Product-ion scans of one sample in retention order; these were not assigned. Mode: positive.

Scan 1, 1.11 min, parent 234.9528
{"mz_array": [122.968, 150.962, 158.932, 168.926, 173.912, 180.923, 183.910, 191.942, 195.915, 198.930, 200.923, 200.948, 203.918, 213.930, 216.942, 222.939, 230.933, 234.951], "intensity_array": [0.092, 0.078, 0.183, 0.121, 0.078, 0.083, 0.078, 0.092, 0.073, 0.453, 0.091, 0.131, 0.097, 0.077, 0.270, 0.073, 0.092, 1.000]}

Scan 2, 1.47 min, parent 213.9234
{"mz_array": [88.953, 106.965, 115.968, 116.933, 120.961, 124.975, 127.943, 133.980, 134.112, 134.943, 142.985, 143.994, 145.953, 152.955, 172.969, 194.913, 194.956, 200.949], "intensity_array": [0.121, 0.329, 0.433, 0.107, 0.104, 0.499, 0.113, 1.000, 0.103, 0.267, 0.363, 0.106, 0.125, 0.157, 0.134, 0.125, 0.140, 0.215]}

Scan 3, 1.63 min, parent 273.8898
{"mz_array": [152.952, 158.929, 162.940, 180.950, 198.931, 212.921, 216.942, 223.919, 230.926, 232.928, 234.954, 235.954, 240.928, 248.946, 252.961, 257.971, 260.915, 269.928], "intensity_array": [0.151, 0.101, 0.107, 0.212, 0.298, 0.083, 0.326, 0.094, 0.124, 0.205, 1.000, 0.094, 0.095, 0.175, 0.211, 0.094, 0.135, 0.127]}

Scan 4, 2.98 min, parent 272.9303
{"mz_array": [198.933, 213.924, 214.917, 216.941, 221.925, 224.905, 232.924, 234.952, 242.923, 244.935, 249.931, 250.936, 252.965, 253.911, 257.967, 261.929, 269.920, 272.934], "intensity_array": [0.363, 0.072, 0.097, 0.278, 0.104, 0.090, 0.085, 1.000, 0.073, 0.076, 0.076, 0.121, 0.122, 0.073, 0.289, 0.107, 0.186, 0.086]}

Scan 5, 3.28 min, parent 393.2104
{"mz_array": [110.076, 120.081, 130.065, 132.086, 198.092, 230.930, 233.160, 234.113, 324.087, 332.854, 336.889, 346.874, 354.884, 359.158, 372.894, 375.889, 377.900, 393.210], "intensity_array": [0.056, 0.037, 0.081, 0.040, 0.072, 0.041, 0.037, 0.064, 0.042, 0.040, 0.039, 0.037, 0.105, 0.055, 0.065, 0.036, 0.088, 1.000]}

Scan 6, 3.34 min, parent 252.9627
{"mz_array": [144.084, 172.971, 182.918, 194.909, 198.931, 203.917, 212.918, 216.940, 217.920, 218.943, 221.927, 230.930, 232.933, 234.950, 235.950, 236.952, 248.943, 250.938], "intensity_array": [0.095, 0.206, 0.093, 0.092, 0.450, 0.104, 0.151, 0.398, 0.082, 0.077, 0.090, 0.133, 0.093, 1.000, 0.081, 0.138, 0.108, 0.090]}

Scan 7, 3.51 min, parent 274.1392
{"mz_array": [162.933, 180.951, 194.911, 198.930, 212.922, 214.911, 216.942, 217.942, 230.924, 234.951, 235.949, 239.936, 239.960, 248.937, 252.966, 257.969, 260.914, 274.141], "intensity_array": [0.067, 0.083, 0.084, 0.316, 0.082, 0.073, 0.511, 0.130, 0.068, 1.000, 0.068, 0.066, 0.062, 0.065, 0.273, 0.359, 0.072, 0.073]}

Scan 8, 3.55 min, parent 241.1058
{"mz_array": [110.998, 170.932, 184.937, 193.948, 198.982, 201.942, 214.948, 215.095, 221.929, 226.944, 230.934, 239.090, 241.106], "intensity_array": [0.052, 0.052, 0.051, 0.185, 0.040, 0.053, 0.044, 0.054, 0.040, 0.053, 0.115, 0.097, 1.000]}

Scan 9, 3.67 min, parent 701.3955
{"mz_array": [120.079, 140.145, 148.813, 199.106, 238.063, 394.188, 428.857, 448.856, 496.973, 512.778, 522.750, 527.174, 548.784, 550.764, 594.772, 612.776, 630.279, 701.394], "intensity_array": [0.022, 0.026, 0.032, 0.036, 0.033, 0.032, 0.030, 0.026, 0.033, 0.032, 0.034, 0.032, 0.026, 0.022, 0.032, 0.038, 0.033, 1.000]}

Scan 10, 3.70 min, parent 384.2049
{"mz_array": [254.874, 260.919, 278.859, 282.885, 310.880, 313.206, 318.898, 325.869, 328.887, 331.219, 332.895, 336.913, 341.879, 346.900, 350.867, 354.873, 364.913, 384.204], "intensity_array": [0.150, 0.109, 0.107, 0.126, 0.101, 0.099, 0.098, 0.106, 0.210, 0.203, 0.113, 0.213, 0.111, 0.261, 0.100, 0.113, 0.139, 1.000]}

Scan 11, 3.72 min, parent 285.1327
{"mz_array": [198.931, 230.930, 231.932, 233.898, 234.955, 234.981, 242.900, 244.937, 246.931, 251.904, 260.914, 260.958, 261.916, 262.941, 264.925, 267.941, 269.917, 285.132], "intensity_array": [0.029, 0.027, 0.025, 0.027, 0.030, 0.020, 0.039, 0.040, 0.020, 0.042, 0.029, 0.024, 0.031, 0.021, 0.028, 0.022, 0.121, 1.000]}

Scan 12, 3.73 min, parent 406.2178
{"mz_array": [232.931, 277.121, 316.870, 319.890, 323.031, 323.868, 337.775, 345.387, 348.886, 358.406, 359.887, 363.858, 366.874, 368.849, 370.187, 387.848, 404.186, 406.218], "intensity_array": [0.080, 0.081, 0.076, 0.077, 0.082, 0.084, 0.091, 0.076, 0.081, 0.082, 0.082, 0.127, 0.134, 0.077, 0.077, 0.078, 0.122, 1.000]}

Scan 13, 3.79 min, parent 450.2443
{"mz_array": [120.080, 314.844, 354.885, 355.866, 356.342, 362.828, 374.822, 384.860, 394.819, 400.168, 406.486, 410.837, 411.832, 412.883, 414.858, 416.855, 428.834, 450.243], "intensity_array": [0.109, 0.098, 0.106, 0.095, 0.091, 0.095, 0.108, 0.099, 0.136, 0.097, 0.098, 0.120, 0.095, 0.125, 0.302, 0.177, 0.094, 1.000]}

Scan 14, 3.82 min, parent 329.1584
{"mz_array": [144.081, 175.091, 184.941, 208.032, 213.154, 226.890, 262.075, 263.906, 264.906, 267.918, 281.910, 284.878, 290.904, 299.899, 306.141, 308.896, 327.144, 329.159], "intensity_array": [0.097, 0.052, 0.067, 0.052, 0.063, 0.060, 0.052, 0.133, 0.107, 0.091, 0.084, 0.049, 0.175, 0.063, 0.053, 0.116, 0.078, 1.000]}

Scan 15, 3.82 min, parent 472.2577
{"mz_array": [120.079, 194.905, 274.897, 292.861, 301.907, 321.065, 326.163, 376.862, 389.836, 392.358, 410.833, 428.847, 429.262, 451.846, 455.319, 465.311, 469.753, 472.256], "intensity_array": [0.129, 0.093, 0.080, 0.086, 0.090, 0.084, 0.083, 0.095, 0.082, 0.083, 0.128, 0.082, 0.086, 0.095, 0.083, 0.090, 0.142, 1.000]}

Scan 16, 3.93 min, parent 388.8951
{"mz_array": [178.120, 205.132, 206.134, 282.889, 290.896, 297.904, 299.910, 314.863, 318.869, 319.154, 320.883, 329.883, 330.353, 330.877, 346.896, 356.088, 364.908, 388.895], "intensity_array": [0.184, 1.000, 0.132, 0.145, 0.080, 0.065, 0.069, 0.060, 0.060, 0.049, 0.070, 0.074, 0.051, 0.063, 0.128, 0.091, 0.051, 0.052]}

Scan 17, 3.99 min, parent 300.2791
{"mz_array": [140.144, 164.040, 171.127, 179.108, 182.077, 209.097, 209.152, 212.922, 235.166, 239.885, 244.917, 248.946, 252.934, 268.935, 269.927, 272.909, 276.944, 300.278], "intensity_array": [0.068, 0.034, 0.054, 0.033, 0.032, 0.032, 0.032, 0.147, 0.038, 0.032, 0.032, 0.034, 0.033, 0.034, 0.032, 0.032, 0.071, 1.000]}

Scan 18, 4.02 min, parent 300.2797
{"mz_array": [140.145, 209.148, 212.925, 214.928, 230.928, 232.924, 235.163, 248.942, 251.909, 258.932, 259.916, 260.922, 261.915, 266.950, 279.899, 288.886, 290.898, 300.279], "intensity_array": [0.199, 0.054, 0.137, 0.069, 0.135, 0.057, 0.070, 0.104, 0.067, 0.053, 0.067, 0.133, 0.106, 0.104, 0.067, 0.112, 0.055, 1.000]}

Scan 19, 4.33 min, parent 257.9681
{"mz_array": [133.980, 158.927, 164.974, 185.919, 194.911, 198.929, 199.926, 200.930, 212.919, 214.918, 216.941, 218.941, 234.953, 235.951, 236.949, 248.941, 252.952, 254.955], "intensity_array": [0.118, 0.178, 0.107, 0.082, 0.167, 0.154, 0.134, 0.189, 0.153, 0.146, 0.369, 0.271, 1.000, 0.175, 0.180, 0.096, 0.231, 0.161]}

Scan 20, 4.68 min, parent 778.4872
{"mz_array": [129.103, 136.075, 227.174, 228.176, 233.165, 247.143, 249.171, 261.159, 275.139, 292.164, 304.161, 374.247, 417.252, 439.235, 507.309, 588.420, 665.405, 778.484], "intensity_array": [0.224, 0.099, 0.141, 0.094, 0.119, 0.127, 0.099, 0.326, 0.125, 0.240, 0.120, 0.138, 0.152, 0.131, 0.100, 0.116, 0.093, 1.000]}

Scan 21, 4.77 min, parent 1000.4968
{"mz_array": [130.071, 159.093, 352.165, 353.173, 401.818, 430.179, 703.858, 720.993, 773.670, 825.409, 859.678, 902.692, 926.457, 926.962, 927.469, 927.960, 986.501, 1000.494], "intensity_array": [0.031, 0.041, 0.041, 0.023, 0.019, 0.026, 0.033, 0.020, 0.024, 0.029, 0.027, 0.023, 0.022, 0.049, 0.021, 0.020, 0.033, 1.000]}

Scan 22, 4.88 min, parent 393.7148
{"mz_array": [216.012, 262.862, 302.126, 306.841, 318.883, 323.850, 332.864, 347.116, 354.892, 356.185, 358.866, 359.887, 361.867, 368.878, 369.186, 377.909, 385.200, 393.715], "intensity_array": [0.352, 0.402, 0.352, 0.357, 0.296, 0.274, 0.313, 0.357, 0.570, 0.330, 0.318, 0.318, 0.480, 0.413, 0.346, 0.430, 0.307, 1.000]}

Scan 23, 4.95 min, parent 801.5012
{"mz_array": [129.105, 159.094, 197.166, 199.180, 233.165, 261.160, 300.179, 315.184, 316.184, 374.247, 383.276, 389.266, 413.249, 417.244, 462.254, 487.339, 618.139, 801.501], "intensity_array": [0.096, 0.206, 0.193, 0.096, 0.103, 0.163, 0.122, 0.185, 0.118, 0.120, 0.116, 0.094, 0.096, 0.099, 0.145, 0.108, 0.099, 1.000]}

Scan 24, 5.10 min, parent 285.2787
{"mz_array": [106.088, 174.900, 226.893, 230.937, 231.938, 232.938, 240.905, 251.912, 252.904, 253.911, 258.926, 260.908, 261.956, 262.217, 262.948, 269.920, 270.911, 285.277], "intensity_array": [0.327, 0.449, 0.327, 0.346, 0.410, 0.378, 0.417, 0.827, 0.397, 0.737, 0.461, 0.744, 0.487, 0.372, 0.410, 1.000, 0.577, 0.647]}

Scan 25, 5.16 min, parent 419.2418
{"mz_array": [178.035, 225.897, 269.912, 292.834, 293.362, 319.880, 320.805, 321.137, 338.923, 352.858, 359.877, 368.880, 375.861, 380.864, 380.895, 382.872, 397.854, 419.242], "intensity_array": [0.054, 0.053, 0.104, 0.054, 0.065, 0.059, 0.072, 0.056, 0.061, 0.059, 0.087, 0.065, 0.072, 0.060, 0.067, 0.082, 0.089, 1.000]}

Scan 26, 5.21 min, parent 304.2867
{"mz_array": [119.091, 140.134, 210.916, 214.933, 229.940, 230.927, 232.903, 242.912, 246.894, 256.264, 257.264, 260.917, 262.932, 263.909, 269.928, 270.928, 278.938, 304.285], "intensity_array": [0.085, 0.065, 0.070, 0.065, 0.068, 0.076, 0.068, 0.073, 0.073, 0.763, 0.124, 0.126, 0.068, 0.064, 0.094, 0.070, 0.082, 1.000]}

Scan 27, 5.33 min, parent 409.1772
{"mz_array": [189.044, 205.132, 207.155, 232.933, 288.892, 289.166, 310.905, 311.887, 334.866, 341.232, 348.888, 350.868, 352.870, 359.246, 368.885, 370.872, 380.864, 409.175], "intensity_array": [0.118, 0.092, 0.076, 0.120, 0.082, 0.081, 0.107, 0.082, 0.111, 0.188, 0.128, 0.118, 0.114, 0.107, 0.105, 0.100, 0.117, 1.000]}

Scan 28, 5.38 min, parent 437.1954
{"mz_array": [280.161, 282.881, 302.848, 302.879, 303.113, 320.873, 324.861, 342.851, 343.896, 350.874, 369.888, 370.871, 378.873, 394.377, 396.881, 414.889, 416.710, 437.193], "intensity_array": [0.051, 0.057, 0.049, 0.046, 0.071, 0.071, 0.058, 0.079, 0.056, 0.111, 0.080, 0.067, 0.098, 0.052, 0.080, 0.049, 0.047, 1.000]}

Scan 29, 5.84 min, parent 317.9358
{"mz_array": [106.086, 183.893, 212.124, 236.090, 249.905, 262.916, 269.906, 281.070, 281.899, 287.916, 290.080, 297.923, 316.321], "intensity_array": [0.088, 0.073, 0.074, 0.126, 0.074, 0.077, 0.104, 0.065, 0.054, 0.073, 0.082, 0.051, 1.000]}

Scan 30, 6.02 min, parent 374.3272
{"mz_array": [180.949, 255.233, 256.232, 273.879, 313.919, 320.655, 321.400, 325.879, 334.225, 334.872, 336.872, 337.173, 338.884, 340.416, 341.892, 343.914, 354.888, 374.327], "intensity_array": [0.093, 0.727, 0.115, 0.096, 0.095, 0.092, 0.100, 0.086, 0.095, 0.093, 0.135, 0.086, 0.108, 0.092, 0.100, 0.084, 0.243, 1.000]}

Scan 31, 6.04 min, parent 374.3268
{"mz_array": [255.234, 256.235, 285.863, 297.896, 304.866, 308.904, 317.360, 318.866, 320.375, 320.865, 329.217, 330.393, 336.880, 343.385, 346.870, 354.889, 355.888, 374.328], "intensity_array": [1.000, 0.156, 0.061, 0.078, 0.058, 0.070, 0.058, 0.099, 0.082, 0.079, 0.063, 0.058, 0.130, 0.058, 0.063, 0.316, 0.162, 0.446]}

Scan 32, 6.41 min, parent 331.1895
{"mz_array": [235.889, 242.905, 245.877, 249.906, 251.923, 274.113, 289.900, 290.896, 292.899, 298.917, 299.908, 300.241, 302.886, 306.906, 308.911, 318.910, 329.173, 331.188], "intensity_array": [0.083, 0.081, 0.081, 0.161, 0.083, 0.083, 0.089, 0.226, 0.078, 0.079, 0.161, 0.087, 0.082, 0.166, 0.114, 0.081, 0.079, 1.000]}

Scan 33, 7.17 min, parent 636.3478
{"mz_array": [105.081, 155.874, 189.050, 309.156, 428.861, 447.871, 464.876, 483.477, 496.397, 542.867, 546.816, 581.735, 583.816, 621.736, 633.340, 633.844, 634.841, 636.350], "intensity_array": [0.110, 0.087, 0.067, 0.065, 0.069, 0.057, 0.082, 0.087, 0.068, 0.055, 0.057, 0.069, 0.055, 0.082, 0.077, 0.075, 0.092, 1.000]}

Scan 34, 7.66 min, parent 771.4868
{"mz_array": [186.085, 435.220, 507.280, 655.218, 682.356, 695.142, 703.779, 721.224, 750.723, 769.934, 771.486], "intensity_array": [0.007, 0.007, 0.015, 0.011, 0.011, 0.008, 0.011, 0.010, 0.008, 0.014, 1.000]}

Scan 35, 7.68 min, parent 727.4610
{"mz_array": [271.146, 315.181, 463.261, 543.790, 552.537, 553.520, 614.731, 641.355, 642.375, 662.718, 666.732, 685.429, 721.055, 725.638, 727.461], "intensity_array": [0.006, 0.011, 0.008, 0.011, 0.008, 0.007, 0.006, 0.014, 0.006, 0.009, 0.010, 0.012, 0.008, 0.007, 1.000]}

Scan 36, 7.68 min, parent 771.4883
{"mz_array": [184.076, 199.098, 612.728, 667.215, 767.961, 769.374, 771.485], "intensity_array": [0.011, 0.024, 0.017, 0.016, 0.011, 0.014, 1.000]}

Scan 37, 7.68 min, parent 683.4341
{"mz_array": [597.317, 598.325, 599.792, 616.727, 683.433], "intensity_array": [0.012, 0.016, 0.019, 0.026, 1.000]}

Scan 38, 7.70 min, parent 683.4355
{"mz_array": [155.066, 200.102, 227.127, 230.123, 259.147, 291.220, 331.162, 427.891, 435.222, 552.329, 556.201, 558.332, 575.258, 597.320, 598.316, 603.274, 683.433], "intensity_array": [0.007, 0.007, 0.008, 0.008, 0.007, 0.010, 0.007, 0.009, 0.012, 0.009, 0.010, 0.010, 0.009, 0.016, 0.007, 0.009, 1.000]}

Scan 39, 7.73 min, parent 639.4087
{"mz_array": [170.090, 184.103, 186.103, 199.093, 303.149, 314.857, 375.187, 428.853, 503.777, 514.272, 532.804, 553.308, 556.102, 566.779, 589.916, 591.414, 592.746, 639.407], "intensity_array": [0.007, 0.008, 0.010, 0.008, 0.012, 0.007, 0.016, 0.009, 0.010, 0.012, 0.010, 0.038, 0.010, 0.010, 0.010, 0.010, 0.008, 1.000]}

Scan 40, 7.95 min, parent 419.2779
{"mz_array": [112.048, 142.060, 147.052, 171.066, 252.917, 293.137, 293.334, 297.282, 335.189, 377.178, 380.861, 382.867, 383.264, 396.889, 401.184, 416.376, 417.372, 419.277], "intensity_array": [0.029, 0.031, 0.020, 0.042, 0.020, 0.085, 0.019, 0.040, 0.025, 0.021, 0.024, 0.024, 0.019, 0.019, 0.020, 0.019, 0.029, 1.000]}

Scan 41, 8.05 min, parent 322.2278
{"mz_array": [112.028, 112.992, 131.004, 149.015, 217.126, 223.051, 234.899, 252.910, 267.166, 285.172, 287.067, 290.899, 291.910, 299.901, 301.901, 303.186, 309.895, 322.229], "intensity_array": [0.405, 0.147, 0.337, 0.185, 0.165, 0.327, 0.165, 0.173, 0.217, 0.398, 0.137, 0.276, 0.134, 0.171, 0.142, 0.319, 0.133, 1.000]}

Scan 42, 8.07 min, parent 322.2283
{"mz_array": [112.033, 190.204, 211.217, 217.129, 234.906, 245.880, 261.896, 267.160, 268.166, 279.916, 285.171, 286.067, 288.890, 297.090, 299.902, 303.186, 304.189, 322.228], "intensity_array": [0.065, 0.056, 0.077, 0.081, 0.072, 0.104, 0.054, 0.091, 0.058, 0.052, 0.061, 0.056, 0.052, 0.057, 0.081, 0.175, 0.093, 1.000]}

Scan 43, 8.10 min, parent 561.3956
{"mz_array": [99.044, 201.118, 285.168, 293.175, 294.178, 295.179, 370.898, 420.841, 448.819, 503.767, 561.393], "intensity_array": [0.064, 0.044, 0.043, 1.000, 0.262, 0.075, 0.057, 0.050, 0.053, 0.041, 0.155]}

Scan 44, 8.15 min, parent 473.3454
{"mz_array": [214.923, 215.055, 376.856, 383.035, 398.352, 418.832, 431.238, 432.060, 447.473, 448.890, 450.144, 459.986, 473.345], "intensity_array": [0.074, 0.049, 0.084, 0.074, 0.074, 0.080, 0.076, 0.086, 0.089, 0.120, 0.076, 0.088, 1.000]}

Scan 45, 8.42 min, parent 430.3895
{"mz_array": [102.115, 140.963, 311.296, 312.298, 313.298, 329.888, 350.872, 358.874, 364.863, 364.908, 367.856, 374.275, 378.136, 378.186, 402.265, 413.312, 430.391], "intensity_array": [0.060, 0.044, 1.000, 0.512, 0.118, 0.060, 0.097, 0.052, 0.080, 0.040, 0.036, 0.057, 0.059, 0.058, 0.060, 0.059, 0.865]}

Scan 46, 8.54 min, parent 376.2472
{"mz_array": [136.115, 195.020, 259.866, 261.192, 270.860, 272.882, 272.936, 287.031, 290.898, 297.951, 316.225, 318.885, 320.875, 329.903, 336.819, 352.926, 358.889, 376.247], "intensity_array": [0.078, 0.070, 0.073, 0.070, 0.081, 0.088, 0.073, 0.073, 0.085, 0.072, 0.072, 0.072, 0.118, 0.148, 0.076, 0.091, 0.102, 1.000]}

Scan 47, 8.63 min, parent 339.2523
{"mz_array": [234.922, 249.912, 251.947, 255.860, 259.924, 267.925, 281.901, 288.227, 290.901, 292.893, 293.886, 295.914, 299.909, 302.924, 306.911, 313.201, 334.887, 339.251], "intensity_array": [0.069, 0.067, 0.070, 0.071, 0.073, 0.073, 0.076, 0.077, 0.104, 0.093, 0.075, 0.101, 0.118, 0.068, 0.106, 0.086, 0.079, 1.000]}

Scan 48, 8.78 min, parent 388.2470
{"mz_array": [121.103, 149.093, 194.121, 275.874, 276.122, 284.887, 300.891, 305.939, 310.885, 310.912, 318.899, 328.232, 336.917, 342.879, 346.889, 357.860, 358.875, 388.247], "intensity_array": [0.052, 0.066, 0.065, 0.060, 0.103, 0.066, 0.073, 0.054, 0.070, 0.052, 0.052, 0.083, 0.080, 0.069, 0.076, 0.067, 0.066, 1.000]}

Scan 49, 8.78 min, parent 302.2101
{"mz_array": [194.908, 212.915, 222.882, 230.930, 236.926, 258.928, 269.924, 282.239, 300.278, 302.211], "intensity_array": [0.099, 0.124, 0.063, 0.058, 0.066, 0.048, 0.059, 0.061, 0.060, 1.000]}

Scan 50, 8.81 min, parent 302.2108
{"mz_array": [180.955, 190.083, 194.911, 214.931, 248.945, 258.924, 259.946, 276.922, 300.331, 302.210], "intensity_array": [0.058, 0.137, 0.045, 0.040, 0.075, 0.059, 0.058, 0.048, 0.050, 1.000]}

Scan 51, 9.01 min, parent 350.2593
{"mz_array": [111.980, 112.029, 121.036, 131.003, 149.012, 205.128, 223.049, 224.057, 231.143, 233.143, 295.196, 296.202, 313.207, 329.887, 331.217, 332.216, 333.227, 350.258], "intensity_array": [0.018, 0.211, 0.023, 0.072, 0.042, 0.017, 0.109, 0.021, 0.244, 0.024, 0.046, 0.019, 0.095, 0.016, 0.102, 0.031, 0.017, 1.000]}

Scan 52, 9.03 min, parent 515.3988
{"mz_array": [112.029, 131.002, 223.050, 231.144, 313.206, 331.217, 350.259, 350.760, 351.260, 387.241, 515.397], "intensity_array": [0.237, 0.032, 0.188, 0.154, 0.036, 0.051, 1.000, 0.425, 0.162, 0.047, 0.166]}

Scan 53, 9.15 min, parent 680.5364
{"mz_array": [231.145, 350.260, 350.761, 351.262, 353.269, 354.271, 515.398, 515.899, 516.401], "intensity_array": [0.091, 0.488, 0.214, 0.047, 1.000, 0.156, 0.379, 0.250, 0.078]}

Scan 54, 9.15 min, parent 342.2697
{"mz_array": [111.035, 112.866, 207.072, 208.072, 223.153, 224.155, 232.162, 239.241, 240.235, 279.214, 297.223, 300.238, 313.281, 314.288, 333.253, 336.255, 342.269], "intensity_array": [0.083, 0.080, 0.292, 0.112, 0.174, 0.100, 0.088, 0.137, 0.061, 0.078, 0.148, 0.054, 0.065, 0.083, 0.162, 0.066, 1.000]}

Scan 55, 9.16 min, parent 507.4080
{"mz_array": [104.038, 207.071, 208.074, 223.158, 240.243, 280.214, 313.277, 331.286, 333.250, 342.270, 342.771, 343.267, 343.777, 371.264, 372.267, 373.264, 389.270, 415.237], "intensity_array": [0.098, 0.155, 0.084, 0.069, 0.091, 0.104, 0.096, 0.064, 0.068, 1.000, 0.750, 0.270, 0.062, 0.277, 0.144, 0.091, 0.146, 0.063]}

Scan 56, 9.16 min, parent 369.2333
{"mz_array": [112.028, 131.001, 223.050, 231.143, 295.195, 313.206, 331.216, 332.217, 350.259, 350.760, 351.259, 352.258], "intensity_array": [0.069, 0.067, 0.080, 0.041, 0.073, 0.104, 0.100, 0.037, 1.000, 0.459, 0.089, 0.039]}

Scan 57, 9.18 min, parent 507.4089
{"mz_array": [53.916, 104.042, 207.071, 208.079, 223.154, 239.242, 297.224, 313.279, 331.284, 333.257, 342.269, 342.769, 343.270, 343.771, 371.264, 372.265, 373.262, 507.411], "intensity_array": [0.062, 0.089, 0.180, 0.086, 0.139, 0.073, 0.075, 0.070, 0.076, 0.080, 1.000, 0.704, 0.255, 0.089, 0.302, 0.317, 0.105, 0.082]}

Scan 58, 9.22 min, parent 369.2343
{"mz_array": [109.100, 112.029, 131.001, 149.012, 223.053, 231.147, 295.198, 313.205, 314.213, 331.218, 350.260, 350.759, 351.262, 351.767, 359.266], "intensity_array": [0.033, 0.088, 0.097, 0.062, 0.097, 0.054, 0.102, 0.074, 0.034, 0.147, 1.000, 0.404, 0.111, 0.037, 0.051]}

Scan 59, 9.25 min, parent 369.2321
{"mz_array": [98.104, 112.031, 117.052, 131.002, 223.050, 231.141, 295.197, 313.202, 317.199, 318.207, 331.219, 339.899, 350.260, 350.321, 350.762, 351.265, 352.263, 369.227], "intensity_array": [0.045, 0.145, 0.050, 0.050, 0.140, 0.044, 0.233, 0.103, 0.072, 0.049, 0.056, 0.061, 1.000, 0.072, 0.410, 0.136, 0.067, 0.057]}

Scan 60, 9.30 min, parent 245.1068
{"mz_array": [95.088, 109.100, 112.993, 131.002, 132.006, 149.012, 167.022, 185.119, 194.126, 195.131, 203.131, 212.135, 213.140, 221.149, 221.932, 222.923, 230.932, 239.239], "intensity_array": [0.107, 0.080, 0.115, 0.729, 0.083, 0.285, 0.128, 0.225, 1.000, 0.082, 0.874, 0.543, 0.118, 0.127, 0.099, 0.110, 0.127, 0.143]}

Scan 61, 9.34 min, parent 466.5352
{"mz_array": [242.278, 258.949, 368.811, 368.883, 376.385, 405.661, 446.964, 466.534], "intensity_array": [0.057, 0.072, 0.070, 0.045, 0.067, 0.068, 0.068, 1.000]}

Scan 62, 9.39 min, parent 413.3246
{"mz_array": [131.003, 136.925, 184.073, 259.160, 284.894, 295.195, 296.202, 313.206, 314.211, 318.861, 319.197, 331.215, 332.219, 334.719, 336.869, 350.873, 411.312, 413.324], "intensity_array": [0.085, 0.091, 0.067, 0.070, 0.077, 0.351, 0.115, 0.540, 0.131, 0.078, 0.082, 0.638, 0.246, 0.069, 0.074, 0.107, 0.074, 1.000]}

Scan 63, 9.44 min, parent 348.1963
{"mz_array": [193.037, 203.142, 219.175, 219.217, 220.179, 272.884, 279.085, 300.919, 303.177, 313.204, 317.144, 318.145, 325.261, 325.749, 326.072, 335.153, 336.161, 348.194], "intensity_array": [0.038, 0.034, 0.349, 0.044, 0.133, 0.041, 0.035, 0.036, 0.034, 0.049, 0.145, 0.064, 0.039, 0.040, 0.044, 0.134, 0.064, 1.000]}

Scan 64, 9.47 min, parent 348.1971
{"mz_array": [98.984, 175.031, 203.143, 204.149, 219.176, 220.178, 221.177, 302.890, 311.176, 317.142, 318.149, 329.886, 331.388, 335.152, 335.247, 336.158, 343.170, 348.196], "intensity_array": [0.027, 0.041, 0.131, 0.028, 0.525, 0.101, 0.029, 0.050, 0.028, 0.151, 0.049, 0.029, 0.026, 0.210, 0.027, 0.045, 0.028, 1.000]}

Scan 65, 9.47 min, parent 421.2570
{"mz_array": [153.060, 326.876, 350.888, 353.270, 354.269, 354.832, 369.079, 371.252, 372.210, 372.283, 421.255], "intensity_array": [0.076, 0.061, 0.051, 0.146, 0.061, 0.057, 0.075, 0.078, 0.076, 0.085, 1.000]}

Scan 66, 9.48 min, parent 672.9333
{"mz_array": [184.086, 359.159, 379.246, 479.331, 503.492, 669.945, 672.932], "intensity_array": [0.081, 0.103, 0.065, 0.118, 0.099, 0.150, 1.000]}

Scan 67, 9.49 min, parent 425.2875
{"mz_array": [54.974, 115.023, 161.044, 162.040, 162.950, 300.358, 308.904, 313.203, 336.987, 337.670, 339.225, 345.868, 350.868, 355.877, 385.284, 420.845, 422.261, 425.289], "intensity_array": [0.065, 0.065, 0.061, 0.060, 0.065, 0.069, 0.056, 0.058, 0.065, 0.064, 0.057, 0.064, 0.068, 0.070, 0.076, 0.064, 0.057, 1.000]}

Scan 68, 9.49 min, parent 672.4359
{"mz_array": [339.220, 379.285, 419.015, 436.769, 474.814, 506.379, 581.888, 614.448, 669.435, 669.951, 670.471, 672.434], "intensity_array": [0.056, 0.077, 0.083, 0.072, 0.095, 0.086, 0.075, 0.076, 0.064, 0.095, 0.078, 1.000]}

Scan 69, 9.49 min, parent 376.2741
{"mz_array": [101.077, 131.003, 207.140, 223.049, 243.913, 244.147, 267.255, 308.921, 313.218, 319.887, 321.215, 338.891, 339.220, 340.224, 355.277, 357.233, 359.237, 376.273], "intensity_array": [0.081, 0.116, 0.084, 0.104, 0.082, 0.078, 0.085, 0.087, 0.088, 0.087, 0.121, 0.112, 0.290, 0.111, 0.081, 0.094, 0.081, 1.000]}

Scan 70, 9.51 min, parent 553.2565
{"mz_array": [134.104, 220.937, 321.221, 340.227, 376.269, 376.775, 377.277, 419.186, 420.180, 424.842, 496.782, 505.205, 532.838, 550.631, 553.257], "intensity_array": [0.037, 0.038, 0.026, 0.023, 0.037, 0.028, 0.027, 0.048, 0.050, 0.027, 0.036, 0.030, 0.035, 0.046, 1.000]}

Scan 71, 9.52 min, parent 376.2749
{"mz_array": [112.029, 123.118, 131.003, 223.048, 232.154, 321.217, 322.207, 328.888, 329.881, 333.129, 336.910, 339.220, 340.229, 340.692, 357.227, 357.267, 361.244, 376.274], "intensity_array": [0.239, 0.131, 0.328, 0.171, 0.230, 0.147, 0.136, 0.138, 0.158, 0.129, 0.133, 0.459, 0.092, 0.138, 0.120, 0.090, 0.129, 1.000]}

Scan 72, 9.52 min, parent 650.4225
{"mz_array": [122.100, 226.953, 294.933, 307.183, 379.281, 452.325, 458.184, 461.357, 553.261, 631.323, 650.421], "intensity_array": [0.065, 0.056, 0.064, 0.067, 0.071, 0.077, 0.069, 0.067, 0.228, 0.075, 1.000]}

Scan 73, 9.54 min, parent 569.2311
{"mz_array": [163.018, 226.947, 229.076, 472.205, 525.207, 569.236], "intensity_array": [0.061, 0.059, 0.052, 0.056, 0.056, 1.000]}

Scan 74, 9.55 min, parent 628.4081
{"mz_array": [52.999, 369.240, 541.646, 553.250, 573.614, 581.188, 584.183, 626.359, 626.416, 628.406], "intensity_array": [0.059, 0.055, 0.055, 0.051, 0.061, 0.057, 0.061, 0.037, 0.060, 1.000]}

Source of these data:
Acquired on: maXis
Time: month 3 (visit 3)
Method: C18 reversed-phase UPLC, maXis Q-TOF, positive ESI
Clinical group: chronic periodontitis
Dataset: Periodontitis
